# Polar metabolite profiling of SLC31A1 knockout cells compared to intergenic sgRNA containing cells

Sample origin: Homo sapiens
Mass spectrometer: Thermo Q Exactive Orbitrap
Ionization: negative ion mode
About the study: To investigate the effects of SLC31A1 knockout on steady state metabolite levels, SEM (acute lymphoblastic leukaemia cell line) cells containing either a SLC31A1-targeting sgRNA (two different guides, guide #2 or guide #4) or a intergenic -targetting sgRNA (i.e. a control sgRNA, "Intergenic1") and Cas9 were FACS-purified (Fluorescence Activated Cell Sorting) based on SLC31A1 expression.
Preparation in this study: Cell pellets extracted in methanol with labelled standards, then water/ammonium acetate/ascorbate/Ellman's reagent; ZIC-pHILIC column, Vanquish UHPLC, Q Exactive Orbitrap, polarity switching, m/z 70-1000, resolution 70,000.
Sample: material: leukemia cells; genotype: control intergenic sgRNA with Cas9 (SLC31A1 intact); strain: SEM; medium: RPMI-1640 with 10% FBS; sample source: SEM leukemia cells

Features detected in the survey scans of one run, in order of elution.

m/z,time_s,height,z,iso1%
149.994,222,9.1e5,-,-
148.989,222,6.9e5,-,-
152.983,222,6.8e5,-,-
195.030,222,4.7e5,-,-
136.040,222,4.7e5,-,-
186.965,222,4.0e5,-,-
426.689,222,3.9e5,-,-
194.007,222,3.0e5,-,-
187.025,222,2.9e5,-,-
857.889,223,8.4e5,-,-
426.984,223,6.4e5,-,-
153.988,223,5.1e5,-,-
299.041,223,3.4e5,-,-
97.041,223,3.0e5,-,-
108.009,223,2.1e5,-,-
101.024,223,2.0e5,-,-
876.869,224,1.2e6,1,43
126.990,224,4.3e5,-,-
157.962,224,4.0e5,-,-
426.881,224,3.4e5,-,-
184.062,225,1.6e6,-,-
127.971,225,1.3e6,-,-
97.983,225,5.9e5,-,-
109.041,225,4.7e5,-,-
135.971,225,3.5e5,-,-
81.988,225,2.9e5,-,-
151.963,227,1.9e6,-,-
155.000,227,1.4e6,-,-
166.051,227,1.0e6,-,-
129.019,227,4.7e5,-,-
183.953,227,3.1e5,-,-
132.987,227,2.8e5,-,-
95.991,227,2.5e5,-,-
426.898,228,1.3e6,-,-
106.736,228,1.0e6,-,-
94.996,228,6.4e5,-,-
116.964,228,5.1e5,-,-
125.024,228,4.0e5,-,-
107.014,228,3.1e5,-,-
137.007,228,3.0e5,-,-
287.041,228,2.6e5,-,-
141.955,229,1.2e6,-,-
137.036,229,9.3e5,-,-
121.983,229,7.5e5,-,-
153.988,229,5.5e5,-,-
125.012,229,5.2e5,-,-
127.968,229,4.7e5,-,-
526.861,229,4.6e5,-,-
194.007,229,3.4e5,-,-
426.976,230,1.5e6,-,-
185.960,230,1.3e6,-,-
426.701,230,1.1e6,-,-
383.950,230,1.0e6,-,-
384.943,230,8.8e5,-,-
165.997,230,8.6e5,-,-
427.166,230,8.5e5,-,-
448.919,230,5.7e5,-,-
137.978,230,5.5e5,-,-
229.035,230,5.3e5,-,-
105.022,230,4.4e5,-,-
858.883,230,4.1e5,-,-
94.990,230,3.2e5,-,-
113.960,231,1.0e6,-,-
175.025,231,1.0e6,-,-
426.889,231,5.8e5,-,-
341.956,231,5.3e5,-,-
291.072,231,4.6e5,-,-
335.947,231,3.8e5,-,-
123.990,231,2.1e5,-,-
261.958,232,2.1e6,-,-
293.952,232,7.5e5,-,-
263.954,232,6.1e5,-,-
106.995,232,5.1e5,-,-
187.965,232,3.3e5,-,-
92.014,233,1.3e6,-,-
187.948,233,6.5e5,-,-
231.954,233,5.8e5,-,-
163.985,233,4.8e5,-,-
380.055,233,3.9e5,-,-
89.024,235,1.7e6,-,-
122.995,235,7.2e5,-,-
71.014,235,7.1e5,-,-
239.020,235,6.5e5,-,-
109.987,235,5.4e5,-,-
184.979,235,5.3e5,-,-
186.965,235,4.3e5,-,-
200.956,236,1.8e6,-,-
212.965,236,1.0e6,-,-
109.983,236,7.6e5,-,-
172.954,236,6.2e5,-,-
187.960,236,6.2e5,-,-
128.964,237,1.9e6,-,-
182.010,237,1.2e6,-,-
290.957,237,1.0e6,-,-
844.898,237,8.9e5,-,-
140.971,237,4.1e5,-,-
427.172,238,1.0e6,-,-
169.008,238,8.3e5,-,-
154.015,238,7.6e5,-,-
260.923,238,7.3e5,-,-
